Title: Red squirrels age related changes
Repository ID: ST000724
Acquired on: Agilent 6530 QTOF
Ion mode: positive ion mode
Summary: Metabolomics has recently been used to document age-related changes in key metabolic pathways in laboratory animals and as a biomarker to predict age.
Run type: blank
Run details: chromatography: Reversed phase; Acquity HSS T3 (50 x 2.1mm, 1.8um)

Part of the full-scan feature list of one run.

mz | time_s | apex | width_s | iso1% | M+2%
121.097 | 964 | 3.7e3 | 5 | 15 | -
739.950 | 965 | 7.3e3 | 9 | - | -
862.780 | 965 | 5.5e3 | 9 | 145 | -
274.186 | 973 | 5.1e3 | 6 | - | -
253.143 | 977 | 5.1e3 | 6 | - | -
121.100 | 978 | 8.7e3 | 5 | 11 | -
167.107 | 978 | 4.6e3 | 5 | - | -
246.082 | 978 | 3.2e3 | 5 | - | -
777.694 | 984 | 1.7e4 | 5 | 17 | -
340.193 | 989 | 4.4e3 | 5 | 30 | -
340.196 | 989 | 4.3e3 | 4 | 31 | -
249.184 | 990 | 3.1e3 | 4 | - | -
330.265 | 991 | 9.4e3 | 8 | 24 | 5
235.133 | 991 | 3.9e3 | 5 | - | -
275.127 | 992 | 6.7e3 | 5 | 22 | -
211.132 | 993 | 5.7e3 | 6 | - | -
171.138 | 993 | 3.3e3 | 7 | 22 | -
429.241 | 994 | 1.8e4 | 5 | 28 | 5
261.147 | 994 | 3.3e3 | 5 | - | -
193.121 | 994 | 3.3e3 | 6 | - | -
272.130 | 995 | 4.7e3 | 5 | - | -
121.100 | 996 | 7.5e3 | 7 | 12 | -
167.107 | 996 | 5.1e3 | 5 | 13 | -
404.207 | 998 | 1.8e4 | 5 | 27 | 6
425.138 | 998 | 4.8e3 | 5 | 30 | 14
418.223 | 999 | 4.3e3 | 6 | 28 | -
355.174 | 1002 | 7.8e3 | 5 | 23 | -
330.159 | 1003 | 3.4e3 | 6 | 35 | -
299.140 | 1003 | 7.2e3 | 7 | 19 | -
253.142 | 1004 | 1.4e4 | 5 | 16 | -
213.149 | 1004 | 6.2e3 | 5 | 17 | -
271.091 | 1005 | 6.0e3 | 5 | - | -
342.264 | 1006 | 1.0e4 | 5 | 23 | -
224.101 | 1006 | 4.5e3 | 4 | - | -
240.068 | 1006 | 4.4e3 | 6 | - | -
263.128 | 1006 | 3.3e3 | 8 | - | -
281.099 | 1006 | 3.2e3 | 4 | - | -
243.158 | 1007 | 3.2e3 | 5 | - | -
265.142 | 1007 | 1.8e4 | 5 | 15 | -
225.149 | 1007 | 7.5e3 | 5 | 17 | -
